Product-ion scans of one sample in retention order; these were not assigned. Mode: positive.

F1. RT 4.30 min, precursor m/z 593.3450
         Mass    Relative %
     343.1729           100
     344.1795            96
     345.1830            27
     346.1859             3
     466.2432             8
     467.2497             7
     468.2585            26
     469.2648            21
     470.2693             6
     591.3290            22
     593.3447            38

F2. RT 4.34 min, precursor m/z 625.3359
         Mass    Relative %
     377.1769             3
     393.9781             3
     466.2426             7
     467.2479             4
     476.0023             3
     477.9981             5
     502.2644             3
     540.0159            14
     558.0282             4
     591.3264             3
     622.0400           100
     623.0430            26

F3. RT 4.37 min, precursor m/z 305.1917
         Mass    Relative %
     120.0841             6
     121.0907             6
     122.0620             5
     124.0784             4
     134.0981             3
     136.0794             4
     138.0947             4
     162.0954             4
     163.9732             3
     179.1362             4
     180.1057           100
     181.1094             9
     262.2213             6
     290.2171            39
     291.2212             4

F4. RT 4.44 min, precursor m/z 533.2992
         Mass    Relative %
      85.0310            12
      95.0882             6
     126.0245            31
     144.1047            11
     145.1035             8
     159.1202             6
     163.1159             8
     180.1053            13
     201.1686             7
     211.1518             8
     229.1622             6
     247.1748            18
     335.2452             6
     372.1904             8
     406.1585           100
     407.1619            22
     407.2968             8
     408.2815            41
     409.2856            14
     451.1177             6
     462.2736            10
     533.2988            52

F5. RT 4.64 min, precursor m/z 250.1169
         Mass    Relative %
      91.0560             5
     105.0716             5
     107.0874             3
     123.0830             4
     131.0892             4
     134.0492            46
     135.0497             3
     152.0605             4
     165.0253            16
     167.0269             4
     177.0927             8
     182.0522           100
     183.0568             8
     184.0524             3
     194.0533             8
     250.1168             6

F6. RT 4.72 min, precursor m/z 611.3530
         Mass    Relative %
     180.1051           100
     181.1083            11
     303.1751            17
     304.1788             4
     305.1896             3
     486.2667             3

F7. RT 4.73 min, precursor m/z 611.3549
         Mass    Relative %
     180.1055           100
     181.1086            12
     303.1760            21
     304.1785             4
     321.1862             4
     486.2690             4

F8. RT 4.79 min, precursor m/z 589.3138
         Mass    Relative %
     180.1052             4
     299.1451            33
     300.1477             6
     301.1583             4
     333.1910             4
     343.1720            12
     344.1802             4
     346.1980             8
     348.2156            14
     392.2050             8
     405.2110             4
     406.2200            13
     407.2228             4
     421.2447            13
     422.2488             4
     447.2222             5
     464.2265            65
     465.2326            53
     466.2416           100
     467.2451            24
     468.2515             4
     589.3132            21

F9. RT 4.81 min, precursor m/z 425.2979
         Mass    Relative %
     145.1043             7
     157.1046             7
     159.1202             8
     171.1205             4
     183.1206             5
     185.1364             5
     197.1364             6
     199.1520             5
     211.1521             7
     225.1683             5
     227.1481             4
     245.1585            12
     253.1993             6
     259.1744             7
     271.1745             6
     299.2065            14
     335.2434             8
     353.2542           100
     354.2576            27
     355.2650             6
     371.2650            40
     372.2687            11

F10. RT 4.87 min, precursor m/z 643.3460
         Mass    Relative %
     180.1057           100
     181.1090            11
     206.0854             6
     303.1764            13
     305.1914             5
     308.1195            19
     309.1229             3
     310.1335             3
     393.1733             3
     400.2312            11
     518.2577             4

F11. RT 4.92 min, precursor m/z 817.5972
         Mass    Relative %
     159.1202             5
     337.2594            11
     355.2703           100
     356.2735            27
     357.2768             4
     373.2809            62
     374.2842            17
     391.2918             3

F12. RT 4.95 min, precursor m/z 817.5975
         Mass    Relative %
     159.1202             4
     247.1746             4
     337.2599            13
     338.2629             3
     355.2704           100
     356.2737            27
     357.2771             3
     373.2811            73
     374.2848            20

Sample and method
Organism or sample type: Mus musculus
Acquired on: maXis
Preparation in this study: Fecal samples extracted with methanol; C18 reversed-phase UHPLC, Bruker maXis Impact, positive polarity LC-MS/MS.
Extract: methanol
Material: feces
Method: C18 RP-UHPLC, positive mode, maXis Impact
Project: SEED Mouse Fecal
